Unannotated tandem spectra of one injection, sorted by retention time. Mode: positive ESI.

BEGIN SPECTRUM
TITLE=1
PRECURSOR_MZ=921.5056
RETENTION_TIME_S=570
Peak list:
117.1361, 100
175.1987, 92
186.1936, 58
215.2266, 67
244.2600, 59
273.2910, 87
302.3241, 59
331.3555, 54
917.4761, 89
917.9765, 65
END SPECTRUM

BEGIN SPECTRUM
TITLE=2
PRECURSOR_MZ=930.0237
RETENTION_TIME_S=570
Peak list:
117.1350, 25
447.4612, 23
505.5280, 18
563.5943, 28
621.6542, 32
679.7210, 30
737.7811, 23
795.8460, 19
928.5125, 19
930.0168, 100
END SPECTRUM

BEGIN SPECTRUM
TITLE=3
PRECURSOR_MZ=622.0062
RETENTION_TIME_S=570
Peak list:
81.0619, 66
117.1346, 91
175.1991, 56
186.1936, 50
247.9215, 64
267.2813, 60
438.4563, 53
447.4627, 62
619.3145, 70
619.6000, 100
END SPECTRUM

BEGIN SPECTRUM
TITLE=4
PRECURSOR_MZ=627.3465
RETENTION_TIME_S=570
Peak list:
157.1793, 42
186.1930, 52
215.2260, 57
247.9256, 42
267.2766, 100
305.9875, 71
380.3971, 42
447.4648, 65
563.5916, 58
621.6604, 79
END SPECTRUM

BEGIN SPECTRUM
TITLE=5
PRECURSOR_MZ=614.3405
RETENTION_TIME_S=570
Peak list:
87.0773, 92
99.1183, 46
108.1265, 76
117.1351, 100
157.1825, 49
175.1996, 82
195.8780, 60
215.2298, 76
233.2621, 79
389.4011, 46
END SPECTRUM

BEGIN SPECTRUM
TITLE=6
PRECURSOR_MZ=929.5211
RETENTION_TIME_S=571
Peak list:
117.1363, 11
447.4640, 11
505.5294, 14
563.5911, 11
621.6522, 13
679.7222, 12
737.7837, 14
795.8450, 12
927.5468, 13
929.5208, 100
END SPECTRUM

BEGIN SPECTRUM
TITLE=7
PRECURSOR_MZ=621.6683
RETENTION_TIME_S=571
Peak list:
99.1182, 94
117.1357, 100
186.1952, 98
215.2262, 72
247.9242, 79
380.3913, 67
389.3980, 80
447.4618, 75
619.3179, 84
619.6049, 92
END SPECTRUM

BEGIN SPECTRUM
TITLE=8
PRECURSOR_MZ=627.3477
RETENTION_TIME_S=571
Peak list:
117.1341, 83
175.2009, 60
186.1955, 80
247.9210, 71
267.2777, 81
389.4001, 80
447.4661, 71
505.5232, 100
563.5936, 85
621.6606, 73
END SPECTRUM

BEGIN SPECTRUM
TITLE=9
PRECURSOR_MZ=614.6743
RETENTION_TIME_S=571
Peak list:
87.0773, 41
99.1192, 46
108.1266, 73
117.1338, 100
137.1599, 50
175.2018, 60
186.1946, 48
215.2319, 60
233.2628, 49
273.2914, 53
END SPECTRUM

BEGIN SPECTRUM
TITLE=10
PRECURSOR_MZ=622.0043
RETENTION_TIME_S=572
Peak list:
81.0619, 64
99.1182, 68
117.1359, 100
244.2608, 78
247.9244, 63
438.4554, 69
447.4639, 79
618.9839, 67
619.6004, 81
619.6466, 65
END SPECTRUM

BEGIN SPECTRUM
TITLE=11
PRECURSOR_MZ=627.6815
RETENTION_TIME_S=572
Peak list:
117.1360, 73
175.2002, 60
247.9244, 100
389.3978, 77
438.4495, 65
447.4649, 67
467.4914, 64
505.5269, 81
563.5889, 62
621.6522, 65
END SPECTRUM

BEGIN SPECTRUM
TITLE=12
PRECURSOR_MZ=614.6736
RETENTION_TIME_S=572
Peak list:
81.0614, 30
87.0765, 28
108.1267, 50
115.1198, 26
117.1360, 100
137.1593, 54
157.1834, 31
166.1916, 28
175.1994, 47
233.2626, 36
END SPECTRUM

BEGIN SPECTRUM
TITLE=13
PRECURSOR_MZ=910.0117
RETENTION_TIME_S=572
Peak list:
87.0767, 35
99.1178, 55
115.1189, 45
117.1353, 100
157.1832, 37
175.1987, 100
233.2621, 88
262.2943, 42
291.3267, 38
349.3935, 26
END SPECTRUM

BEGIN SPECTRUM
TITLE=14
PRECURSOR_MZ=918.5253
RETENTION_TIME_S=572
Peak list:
117.1358, 88
175.2004, 48
273.2897, 40
505.5266, 52
563.5940, 49
621.6571, 52
679.7183, 46
737.7847, 46
795.8491, 51
916.9724, 100
END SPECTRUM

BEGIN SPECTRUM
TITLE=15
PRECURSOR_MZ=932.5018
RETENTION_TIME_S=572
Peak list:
563.5921, 2
621.6548, 2
679.7192, 3
737.7817, 3
795.8482, 3
929.5212, 17
930.0262, 18
930.5267, 11
930.9980, 8
932.5024, 100
END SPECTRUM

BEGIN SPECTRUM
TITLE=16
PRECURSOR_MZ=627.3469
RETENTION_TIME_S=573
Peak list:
117.1351, 100
175.2005, 56
247.9237, 59
267.2805, 71
305.9868, 55
389.3997, 64
438.4587, 57
447.4644, 70
505.5278, 77
621.6596, 94
END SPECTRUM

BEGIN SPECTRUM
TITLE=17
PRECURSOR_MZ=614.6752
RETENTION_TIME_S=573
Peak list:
81.0627, 30
108.1274, 100
117.1356, 94
137.1606, 41
175.1987, 56
186.1939, 29
195.8790, 28
233.2633, 35
389.3971, 30
447.4651, 30
END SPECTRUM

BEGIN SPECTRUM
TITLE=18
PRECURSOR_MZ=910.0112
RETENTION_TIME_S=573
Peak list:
87.0759, 26
99.1179, 39
101.1342, 31
108.1261, 27
115.1183, 36
117.1355, 96
175.1993, 100
233.2629, 52
262.2952, 28
291.3286, 33
END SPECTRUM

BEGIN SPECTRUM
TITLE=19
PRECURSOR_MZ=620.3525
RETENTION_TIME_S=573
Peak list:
99.1176, 74
117.1353, 100
175.1986, 49
186.1960, 54
233.2643, 54
247.9226, 67
389.3983, 58
409.4215, 57
447.4654, 69
505.5286, 59
END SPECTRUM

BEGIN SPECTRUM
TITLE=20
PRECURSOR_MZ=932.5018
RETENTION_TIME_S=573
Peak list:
505.5279, 2
563.5909, 2
621.6544, 2
679.7193, 3
737.7802, 2
795.8485, 2
929.5229, 16
930.0232, 16
930.5259, 11
932.5012, 100
END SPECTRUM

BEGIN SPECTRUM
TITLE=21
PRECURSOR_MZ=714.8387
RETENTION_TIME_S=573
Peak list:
211.2285, 4
215.2601, 5
229.2466, 5
321.3790, 7
339.3977, 20
340.4040, 6
414.4580, 100
415.4613, 37
697.8280, 4
711.8035, 4
END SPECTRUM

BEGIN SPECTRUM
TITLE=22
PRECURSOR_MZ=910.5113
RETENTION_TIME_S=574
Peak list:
87.0771, 33
99.1184, 39
101.1346, 31
108.1269, 30
115.1191, 46
117.1360, 78
175.1994, 100
233.2641, 63
291.3281, 41
349.3900, 27
END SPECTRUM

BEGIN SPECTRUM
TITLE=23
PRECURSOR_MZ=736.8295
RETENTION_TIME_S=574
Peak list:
87.0768, 2
117.1371, 2
224.2163, 2
415.4310, 2
454.4654, 3
455.4832, 2
661.7691, 2
733.7872, 4
734.2877, 2
736.8276, 100
END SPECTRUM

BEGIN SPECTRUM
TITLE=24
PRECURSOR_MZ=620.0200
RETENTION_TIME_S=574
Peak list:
81.0616, 62
99.1171, 61
117.1352, 72
175.1991, 90
247.9252, 100
267.2791, 70
389.3984, 96
438.4539, 77
447.4605, 87
467.4850, 65
END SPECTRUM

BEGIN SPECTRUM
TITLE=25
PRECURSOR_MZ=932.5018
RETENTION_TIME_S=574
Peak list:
505.5270, 2
563.5926, 3
621.6561, 2
679.7181, 2
737.7809, 2
853.9103, 2
929.5207, 14
930.0233, 17
930.5262, 10
932.5015, 100
END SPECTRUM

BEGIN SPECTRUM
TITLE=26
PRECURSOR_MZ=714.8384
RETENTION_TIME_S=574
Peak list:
158.1432, 7
201.2395, 6
215.2614, 4
243.2664, 4
321.3816, 5
339.3972, 16
340.3965, 5
414.4577, 100
415.4614, 30
416.4628, 4
END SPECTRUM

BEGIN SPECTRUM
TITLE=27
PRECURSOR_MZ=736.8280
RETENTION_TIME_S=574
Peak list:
108.1270, 2
175.1990, 2
415.4577, 2
454.4611, 5
455.4664, 2
661.7675, 2
689.7016, 2
733.7742, 5
734.7797, 2
736.8295, 100
END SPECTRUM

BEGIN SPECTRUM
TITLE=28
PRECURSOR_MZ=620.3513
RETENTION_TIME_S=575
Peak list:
117.1362, 100
175.2002, 60
215.2306, 57
247.9260, 60
389.4019, 76
409.4174, 54
438.4543, 72
447.4589, 84
467.4838, 44
505.5253, 59
END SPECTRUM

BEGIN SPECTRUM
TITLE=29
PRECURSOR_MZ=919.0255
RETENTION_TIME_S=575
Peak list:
117.1358, 100
175.1990, 66
233.2641, 66
244.2581, 78
273.2909, 84
302.3230, 68
621.6558, 66
679.7200, 65
916.9725, 97
917.4737, 83
END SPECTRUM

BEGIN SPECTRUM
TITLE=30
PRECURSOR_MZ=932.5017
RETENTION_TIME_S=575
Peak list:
505.5292, 2
621.6538, 2
679.7184, 2
737.7813, 2
795.8478, 2
853.9124, 2
929.5220, 14
930.0242, 15
930.5248, 10
932.5016, 100
END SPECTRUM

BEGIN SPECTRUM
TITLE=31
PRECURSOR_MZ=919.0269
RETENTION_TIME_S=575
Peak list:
117.1353, 100
175.1991, 91
244.2590, 71
273.2901, 75
447.4665, 65
563.5887, 68
679.7159, 65
737.7809, 81
795.8470, 66
916.9716, 65
END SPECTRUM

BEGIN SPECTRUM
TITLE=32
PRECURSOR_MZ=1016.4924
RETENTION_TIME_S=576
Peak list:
930.9805, 3
931.4793, 4
931.9993, 83
932.0992, 3
932.5028, 100
933.0016, 56
933.5073, 22
934.0091, 11
934.5023, 3
END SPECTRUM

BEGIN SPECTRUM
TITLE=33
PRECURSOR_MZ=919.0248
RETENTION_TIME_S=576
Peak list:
101.1344, 70
117.1351, 100
175.1990, 92
215.2272, 68
244.2591, 90
273.2923, 86
302.3230, 89
679.7191, 63
916.9709, 65
917.4755, 63
END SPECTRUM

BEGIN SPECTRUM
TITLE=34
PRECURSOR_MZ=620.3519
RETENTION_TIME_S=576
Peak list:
81.0616, 50
117.1352, 69
186.1955, 49
247.9238, 84
380.3900, 71
389.3996, 76
438.4543, 65
447.4641, 100
467.4876, 52
563.5927, 54
END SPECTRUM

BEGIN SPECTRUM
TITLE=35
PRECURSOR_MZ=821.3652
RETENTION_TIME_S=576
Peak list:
115.1176, 11
117.1387, 17
157.1794, 19
337.2310, 24
764.4929, 13
764.8188, 22
818.3868, 18
818.8917, 33
819.3990, 10
821.3690, 100
END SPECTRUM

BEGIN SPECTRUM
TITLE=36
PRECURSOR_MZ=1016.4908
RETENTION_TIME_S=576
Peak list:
930.9832, 7
931.4734, 6
931.8778, 4
932.0005, 94
932.4052, 3
932.5009, 100
933.0018, 69
933.5023, 21
934.0132, 6
1012.0417, 3
END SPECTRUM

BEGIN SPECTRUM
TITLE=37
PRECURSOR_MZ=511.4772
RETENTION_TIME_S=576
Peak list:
139.1697, 3
142.9938, 100
144.9905, 6
161.0095, 8
234.2462, 4
488.1635, 4
508.7682, 6
509.5187, 7
509.7009, 3
511.4793, 15
END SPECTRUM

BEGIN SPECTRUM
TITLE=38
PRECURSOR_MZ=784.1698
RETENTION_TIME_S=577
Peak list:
101.1121, 7
117.1362, 17
157.1818, 9
203.2031, 8
737.7779, 7
781.4961, 9
781.8465, 17
782.1855, 17
782.5211, 30
784.1700, 100
END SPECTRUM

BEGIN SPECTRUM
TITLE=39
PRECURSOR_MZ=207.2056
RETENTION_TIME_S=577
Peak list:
83.0909, 10
124.1340, 9
125.1193, 5
125.1325, 4
148.1429, 40
149.1443, 7
150.1211, 7
165.1754, 81
166.1664, 12
207.2039, 100
END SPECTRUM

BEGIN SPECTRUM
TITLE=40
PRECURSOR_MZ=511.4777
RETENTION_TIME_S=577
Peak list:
96.1261, 3
142.9924, 100
144.9875, 4
161.0094, 6
172.1364, 2
508.7713, 6
509.4909, 3
509.6986, 3
509.7703, 3
511.4778, 21
END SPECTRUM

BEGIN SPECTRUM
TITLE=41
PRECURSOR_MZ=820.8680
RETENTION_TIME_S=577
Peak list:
87.0765, 10
117.1357, 17
157.1828, 12
291.3347, 10
764.4757, 11
797.8575, 23
817.8831, 11
818.3912, 31
818.8832, 29
820.8708, 100
END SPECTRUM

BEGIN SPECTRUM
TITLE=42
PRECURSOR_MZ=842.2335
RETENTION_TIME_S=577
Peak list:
117.1364, 10
337.2306, 7
364.0556, 8
496.5142, 8
783.8320, 15
784.1666, 11
784.4987, 14
840.2422, 16
840.5885, 30
842.2361, 100
END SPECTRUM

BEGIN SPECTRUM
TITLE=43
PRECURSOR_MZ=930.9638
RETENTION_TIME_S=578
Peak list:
175.1993, 50
447.4637, 65
505.5296, 55
563.5876, 51
621.6549, 84
679.7224, 99
737.7794, 77
795.8445, 62
928.4955, 96
929.0018, 100
END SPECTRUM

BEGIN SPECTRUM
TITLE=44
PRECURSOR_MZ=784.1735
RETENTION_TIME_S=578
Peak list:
81.0622, 9
87.0771, 14
99.1176, 7
679.7231, 9
780.8052, 7
781.5017, 16
781.8375, 16
782.1857, 21
782.5319, 17
784.1730, 100
END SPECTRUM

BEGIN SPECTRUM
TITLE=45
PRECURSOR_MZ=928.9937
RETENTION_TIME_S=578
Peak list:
87.0774, 54
447.4640, 66
505.5281, 84
563.5896, 97
621.6558, 100
679.7206, 81
737.7823, 93
795.8459, 78
853.9171, 50
928.9944, 94
END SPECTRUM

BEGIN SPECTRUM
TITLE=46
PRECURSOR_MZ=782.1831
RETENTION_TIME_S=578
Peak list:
99.1188, 45
117.1381, 32
157.1823, 49
215.2306, 33
389.3986, 39
447.4612, 33
467.4900, 37
505.5249, 35
779.8156, 56
782.1895, 100
END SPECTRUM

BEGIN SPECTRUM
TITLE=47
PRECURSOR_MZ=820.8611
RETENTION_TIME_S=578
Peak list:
117.1353, 18
157.1805, 15
337.2293, 13
764.4829, 12
764.8192, 27
765.1548, 18
797.8433, 12
818.3899, 20
818.9087, 19
820.8640, 100
END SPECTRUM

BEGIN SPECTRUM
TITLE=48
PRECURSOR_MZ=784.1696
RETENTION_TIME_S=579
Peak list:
87.0776, 9
101.1347, 6
175.2010, 5
447.4561, 6
780.8174, 6
781.5021, 10
781.8417, 20
782.1824, 33
782.5181, 29
784.1707, 100
END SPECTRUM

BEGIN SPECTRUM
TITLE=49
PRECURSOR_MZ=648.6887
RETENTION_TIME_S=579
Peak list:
81.0624, 2
116.0088, 3
117.1367, 4
186.1963, 2
305.9957, 2
337.2324, 100
338.2389, 9
389.4001, 3
647.1613, 2
648.6870, 32
END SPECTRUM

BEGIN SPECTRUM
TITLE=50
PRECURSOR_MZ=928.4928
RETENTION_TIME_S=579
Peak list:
87.0770, 53
117.1353, 37
505.5268, 39
563.5927, 48
621.6549, 61
679.7219, 51
737.7803, 78
795.8416, 49
908.4677, 58
928.4986, 100
END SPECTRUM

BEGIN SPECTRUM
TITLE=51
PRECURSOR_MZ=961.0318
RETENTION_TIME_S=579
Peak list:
389.4019, 4
679.7170, 6
792.8924, 4
873.4256, 5
932.5021, 4
957.5443, 6
958.0142, 4
958.5518, 15
959.0497, 15
961.0331, 100
END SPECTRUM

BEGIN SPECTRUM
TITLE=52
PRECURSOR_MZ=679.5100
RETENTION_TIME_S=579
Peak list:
142.9930, 6
337.2331, 53
338.2385, 7
365.2737, 100
366.2766, 19
367.2837, 3
511.4856, 2
664.8752, 2
677.6605, 10
677.7146, 3
END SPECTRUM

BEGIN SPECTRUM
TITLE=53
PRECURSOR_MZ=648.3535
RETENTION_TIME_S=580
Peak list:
117.1360, 7
175.1998, 4
215.2289, 3
273.2932, 5
305.9903, 5
337.2325, 100
338.2363, 12
621.6621, 3
646.6852, 5
648.3560, 70
END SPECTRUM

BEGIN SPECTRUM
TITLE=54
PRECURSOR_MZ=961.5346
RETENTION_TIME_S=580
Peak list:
117.1348, 4
337.2363, 4
445.4453, 4
679.7172, 5
957.5488, 3
958.5466, 18
959.0526, 23
959.5485, 10
960.0222, 41
961.5337, 100
END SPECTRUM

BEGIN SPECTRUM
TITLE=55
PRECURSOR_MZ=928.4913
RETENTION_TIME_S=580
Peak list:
87.0770, 61
505.5252, 24
563.5900, 23
621.6573, 32
737.7800, 38
795.8468, 33
907.9565, 42
908.4654, 32
926.5194, 24
928.4942, 100
END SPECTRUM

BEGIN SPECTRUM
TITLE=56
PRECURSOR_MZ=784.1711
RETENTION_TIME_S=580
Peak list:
87.0778, 9
117.1346, 7
467.4918, 6
496.5117, 7
505.5284, 5
781.5086, 7
781.8437, 7
782.1803, 18
782.5188, 20
784.1735, 100
END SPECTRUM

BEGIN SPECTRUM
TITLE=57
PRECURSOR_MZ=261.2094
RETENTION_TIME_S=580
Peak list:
91.0087, 52
117.0158, 57
163.1747, 57
173.1728, 48
228.9833, 43
233.9924, 62
235.2627, 43
238.9709, 38
251.9993, 100
END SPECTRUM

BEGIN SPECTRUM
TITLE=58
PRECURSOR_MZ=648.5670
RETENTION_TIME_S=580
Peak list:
117.1117, 7
186.1607, 4
305.9293, 4
337.1681, 97
338.1719, 13
389.3256, 4
621.5375, 4
646.5740, 5
646.9124, 3
648.5660, 100
END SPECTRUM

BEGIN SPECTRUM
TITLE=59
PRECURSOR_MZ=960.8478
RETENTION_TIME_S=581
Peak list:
505.4326, 3
563.4870, 3
621.5416, 3
737.6313, 3
738.6379, 2
957.3499, 3
957.8690, 2
958.3692, 11
958.8682, 15
960.8456, 100
END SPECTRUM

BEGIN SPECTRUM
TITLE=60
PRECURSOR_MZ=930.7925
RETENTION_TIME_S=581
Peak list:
87.0603, 11
563.4820, 5
679.5951, 6
737.6422, 5
907.7884, 8
908.2939, 10
908.7888, 5
928.3185, 21
928.8219, 28
930.7955, 100
END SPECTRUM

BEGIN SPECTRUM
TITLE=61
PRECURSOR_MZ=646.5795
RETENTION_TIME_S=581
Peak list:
117.1124, 22
175.1667, 9
186.1587, 13
247.8758, 9
325.2811, 9
337.1683, 100
445.3629, 10
447.3820, 10
505.4297, 10
646.5723, 15
END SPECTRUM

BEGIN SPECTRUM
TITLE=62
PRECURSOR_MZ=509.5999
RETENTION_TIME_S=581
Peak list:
142.9390, 10
142.9656, 72
226.2593, 28
254.2946, 85
271.3248, 20
281.3533, 24
282.3331, 100
283.3354, 13
299.3628, 15
509.6011, 82
END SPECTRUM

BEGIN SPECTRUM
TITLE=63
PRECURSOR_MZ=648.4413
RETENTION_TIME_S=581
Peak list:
117.0901, 6
186.1249, 4
215.1453, 4
247.8309, 5
267.1774, 4
337.1025, 66
338.1063, 10
447.2891, 4
505.3342, 4
648.4420, 100
END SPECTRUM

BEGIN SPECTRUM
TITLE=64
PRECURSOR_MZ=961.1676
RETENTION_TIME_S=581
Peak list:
505.3333, 4
737.4991, 3
795.5560, 3
957.1677, 4
957.6638, 3
958.1846, 15
958.6907, 16
959.1862, 8
959.6613, 26
961.1672, 100
END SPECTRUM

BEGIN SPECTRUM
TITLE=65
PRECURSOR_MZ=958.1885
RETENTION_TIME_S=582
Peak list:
117.0910, 31
175.1361, 21
563.3751, 23
564.3834, 19
621.4197, 23
679.4609, 28
737.5117, 22
795.5457, 20
853.5800, 19
958.1895, 100
END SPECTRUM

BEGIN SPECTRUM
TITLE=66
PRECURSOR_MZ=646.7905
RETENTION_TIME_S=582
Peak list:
99.0809, 14
117.0898, 18
175.1361, 22
186.1244, 21
247.8313, 21
267.1799, 17
337.1064, 100
438.2882, 14
447.2962, 15
563.3752, 14
END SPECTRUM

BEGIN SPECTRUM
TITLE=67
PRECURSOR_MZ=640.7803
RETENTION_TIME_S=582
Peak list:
81.0312, 48
117.0920, 40
175.1340, 37
325.1971, 39
337.1035, 42
389.2488, 38
447.2899, 53
638.0917, 100
638.4305, 59
638.7574, 45
END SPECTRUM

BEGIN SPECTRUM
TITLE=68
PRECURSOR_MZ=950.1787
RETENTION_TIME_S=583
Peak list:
117.0905, 33
157.1234, 22
175.1332, 30
273.1869, 22
679.4594, 19
795.5418, 19
945.6443, 43
946.1469, 100
946.6484, 65
947.1538, 32
END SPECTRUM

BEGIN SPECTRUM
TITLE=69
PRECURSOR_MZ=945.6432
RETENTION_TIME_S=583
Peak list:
99.0807, 13
117.0916, 15
175.1338, 20
302.2092, 17
563.3731, 12
679.4620, 15
737.5012, 15
943.1638, 13
943.6710, 21
945.6469, 100
END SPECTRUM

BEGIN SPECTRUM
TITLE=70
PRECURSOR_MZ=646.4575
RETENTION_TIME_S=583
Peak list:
117.0903, 47
186.1231, 33
215.1483, 32
247.8302, 33
267.1747, 35
337.1049, 100
447.2947, 37
505.3360, 39
621.4205, 38
646.4509, 44
END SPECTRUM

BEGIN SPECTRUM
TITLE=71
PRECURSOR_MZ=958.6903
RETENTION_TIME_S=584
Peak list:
505.3358, 11
563.3779, 13
621.4188, 12
679.4624, 16
737.5018, 18
795.5417, 13
853.5867, 14
955.7183, 12
957.1807, 12
958.6904, 100
END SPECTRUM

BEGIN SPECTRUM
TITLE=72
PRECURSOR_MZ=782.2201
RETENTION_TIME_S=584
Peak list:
117.0912, 53
233.1732, 35
305.8701, 36
409.2651, 29
447.2955, 40
505.3393, 30
583.3975, 33
679.4574, 36
780.5764, 40
782.2255, 100
END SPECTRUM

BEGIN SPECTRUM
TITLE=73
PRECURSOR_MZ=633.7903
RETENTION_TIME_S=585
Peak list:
87.0452, 44
99.0791, 48
117.0903, 100
137.1057, 45
166.1290, 40
175.1305, 53
215.1526, 55
233.1761, 49
447.2934, 51
631.4055, 40
END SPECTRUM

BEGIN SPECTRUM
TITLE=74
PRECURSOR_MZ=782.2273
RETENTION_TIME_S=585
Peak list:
117.0917, 39
438.2893, 30
467.3120, 26
496.3331, 24
554.3735, 26
583.3925, 22
737.5031, 34
779.5379, 26
780.5750, 23
782.2253, 100
END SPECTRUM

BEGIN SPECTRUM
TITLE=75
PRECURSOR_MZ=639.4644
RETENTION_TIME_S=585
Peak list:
117.0905, 75
186.1230, 63
247.8320, 100
389.2488, 72
409.2682, 68
438.2892, 76
447.2932, 68
467.3073, 66
496.3298, 73
505.3386, 80
END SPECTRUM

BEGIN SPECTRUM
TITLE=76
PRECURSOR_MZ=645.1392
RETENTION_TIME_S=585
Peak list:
117.0908, 90
247.8311, 88
267.1741, 63
305.8742, 62
389.2488, 65
409.2681, 59
447.2939, 91
505.3319, 80
563.3751, 72
621.4198, 100
END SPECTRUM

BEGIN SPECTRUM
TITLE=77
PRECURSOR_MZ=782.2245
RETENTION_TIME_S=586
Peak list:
117.0905, 22
233.1754, 22
302.2091, 25
389.2553, 31
525.3516, 26
554.3732, 22
612.4171, 23
737.4984, 24
780.5798, 19
782.2258, 100
END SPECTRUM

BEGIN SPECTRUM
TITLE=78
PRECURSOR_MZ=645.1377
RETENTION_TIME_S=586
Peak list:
117.0906, 76
186.1250, 63
247.8295, 58
389.2520, 64
409.2674, 56
447.2926, 81
467.3087, 54
505.3340, 84
563.3760, 84
621.4178, 100
END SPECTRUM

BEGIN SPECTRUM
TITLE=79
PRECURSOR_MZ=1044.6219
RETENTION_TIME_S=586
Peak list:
959.6584, 3
960.1652, 5
960.6696, 98
961.1697, 100
961.2612, 4
961.5552, 3
961.6727, 57
962.1683, 34
962.6715, 9
1040.1787, 5
END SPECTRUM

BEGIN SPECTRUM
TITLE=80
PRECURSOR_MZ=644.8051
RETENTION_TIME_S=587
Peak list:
117.0907, 78
186.1243, 79
247.8304, 75
267.1774, 66
380.2469, 72
409.2684, 86
447.2948, 97
505.3374, 85
563.3792, 85
621.4194, 100
END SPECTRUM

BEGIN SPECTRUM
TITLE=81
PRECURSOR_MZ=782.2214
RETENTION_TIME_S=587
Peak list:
99.0797, 24
186.1258, 26
447.2974, 36
467.3118, 37
496.3278, 25
525.3551, 34
679.4562, 30
737.4981, 50
780.5732, 27
782.2207, 100
END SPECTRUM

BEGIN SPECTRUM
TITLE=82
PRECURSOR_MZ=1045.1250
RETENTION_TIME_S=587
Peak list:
959.6609, 4
960.1370, 4
960.6662, 91
961.0283, 5
961.1694, 100
961.6721, 63
962.0821, 3
962.1722, 29
962.6603, 8
963.1722, 2
END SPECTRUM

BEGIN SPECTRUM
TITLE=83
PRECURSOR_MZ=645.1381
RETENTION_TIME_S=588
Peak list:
117.0911, 55
267.1783, 75
389.2519, 64
409.2698, 53
438.2874, 52
447.2966, 100
467.3120, 51
505.3378, 92
563.3779, 96
621.4235, 96
END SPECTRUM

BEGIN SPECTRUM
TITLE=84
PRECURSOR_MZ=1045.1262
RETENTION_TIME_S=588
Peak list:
959.6511, 6
960.1411, 8
960.6707, 100
961.1712, 88
961.6750, 54
962.1729, 20
962.6724, 6
END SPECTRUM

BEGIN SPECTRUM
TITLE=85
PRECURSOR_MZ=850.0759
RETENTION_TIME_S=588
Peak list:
87.0464, 8
99.0791, 8
365.1392, 6
827.0731, 8
846.0912, 7
847.1028, 18
847.2462, 6
847.5992, 21
848.0950, 16
850.0767, 100
END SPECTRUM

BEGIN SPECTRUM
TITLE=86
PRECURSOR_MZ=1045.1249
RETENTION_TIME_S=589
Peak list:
959.6536, 9
960.1459, 9
960.6686, 81
961.1699, 100
961.5527, 3
961.6693, 57
962.1763, 22
962.6236, 4
962.6713, 7
963.1979, 3
END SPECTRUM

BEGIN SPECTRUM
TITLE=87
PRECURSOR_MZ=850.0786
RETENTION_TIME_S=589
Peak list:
99.0790, 14
157.1195, 9
175.1365, 11
337.1092, 10
826.5816, 11
827.0756, 13
847.1042, 30
847.5993, 46
848.1057, 21
850.0811, 100
END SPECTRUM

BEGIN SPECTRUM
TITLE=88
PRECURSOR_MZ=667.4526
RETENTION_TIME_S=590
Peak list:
81.0311, 16
325.1988, 11
366.1368, 27
648.1077, 37
648.4478, 24
649.1126, 20
665.1333, 12
665.4598, 12
665.5728, 13
667.4611, 100
END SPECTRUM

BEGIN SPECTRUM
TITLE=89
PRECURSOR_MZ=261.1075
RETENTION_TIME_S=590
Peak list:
133.9772, 4
205.1265, 2
231.9067, 3
233.9126, 4
238.8846, 4
251.9123, 2
261.1100, 100
END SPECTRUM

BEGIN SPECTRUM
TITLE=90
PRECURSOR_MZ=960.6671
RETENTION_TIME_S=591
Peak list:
505.3354, 2
563.3763, 2
621.4183, 2
679.4572, 2
795.5483, 2
957.1627, 3
957.6642, 3
958.1868, 15
958.6921, 14
960.6678, 100
END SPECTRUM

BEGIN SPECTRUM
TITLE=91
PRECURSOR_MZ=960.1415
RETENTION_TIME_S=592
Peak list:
87.0449, 9
563.3790, 13
621.4205, 13
679.4620, 11
737.5007, 13
795.5457, 10
957.1653, 25
957.6658, 31
958.1880, 75
960.1434, 100
END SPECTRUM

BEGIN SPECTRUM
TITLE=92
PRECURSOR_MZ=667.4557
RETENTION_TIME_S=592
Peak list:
87.0430, 7
175.1331, 6
186.1223, 6
325.2012, 6
365.1376, 20
467.3063, 5
505.3391, 6
648.4425, 6
665.1363, 6
667.4548, 100
END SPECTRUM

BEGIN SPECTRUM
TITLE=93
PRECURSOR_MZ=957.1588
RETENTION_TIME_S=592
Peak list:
87.0443, 55
447.2906, 59
563.3774, 85
621.4203, 84
679.4603, 60
737.5006, 96
795.5469, 81
853.5873, 49
937.1429, 74
957.1586, 100
END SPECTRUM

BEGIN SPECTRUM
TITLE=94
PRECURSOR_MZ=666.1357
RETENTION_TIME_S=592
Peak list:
99.0817, 52
233.1745, 39
325.2015, 27
325.8903, 28
337.1040, 33
365.1364, 100
648.4381, 41
662.5610, 30
663.4594, 61
664.4881, 42
END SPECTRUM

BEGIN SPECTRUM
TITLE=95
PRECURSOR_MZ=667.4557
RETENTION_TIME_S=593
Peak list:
117.0920, 8
215.1460, 6
233.1723, 5
273.1852, 5
325.1964, 6
363.9178, 5
365.1348, 8
563.3806, 6
665.8043, 6
667.4570, 100
END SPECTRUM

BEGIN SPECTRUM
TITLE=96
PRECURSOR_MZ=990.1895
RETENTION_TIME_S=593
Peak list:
99.0815, 4
337.1031, 4
795.5415, 4
960.6611, 5
961.1689, 6
961.6802, 7
987.2099, 15
987.7084, 13
988.6803, 40
990.1891, 100
END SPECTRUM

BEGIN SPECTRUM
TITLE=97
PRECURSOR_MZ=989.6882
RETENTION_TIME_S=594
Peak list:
679.4539, 5
737.4924, 4
795.5472, 6
853.5916, 4
854.5783, 4
961.1699, 6
986.1874, 5
987.2067, 13
987.7156, 14
989.6861, 100
END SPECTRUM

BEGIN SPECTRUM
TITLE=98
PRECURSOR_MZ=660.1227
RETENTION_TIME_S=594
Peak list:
81.0303, 13
115.0748, 13
117.0926, 13
175.1353, 17
447.2924, 13
657.1065, 16
657.4376, 58
657.7726, 100
658.1067, 62
658.4433, 25
END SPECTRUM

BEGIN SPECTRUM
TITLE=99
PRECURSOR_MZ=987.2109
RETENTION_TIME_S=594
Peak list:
117.0910, 19
337.1054, 19
447.2942, 30
679.4612, 30
737.5034, 20
795.5464, 22
853.5817, 27
979.2060, 23
985.2276, 18
987.2076, 100
END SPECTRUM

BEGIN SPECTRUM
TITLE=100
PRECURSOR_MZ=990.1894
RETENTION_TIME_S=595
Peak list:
621.4201, 4
737.5008, 3
795.5472, 5
986.2105, 4
986.6977, 4
987.2050, 11
987.7140, 17
988.2133, 8
988.6835, 27
990.1911, 100
END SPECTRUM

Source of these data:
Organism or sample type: Homo sapiens
Instrument: maXis
Sample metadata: material: feces
Study: Danone fermentation study
Repository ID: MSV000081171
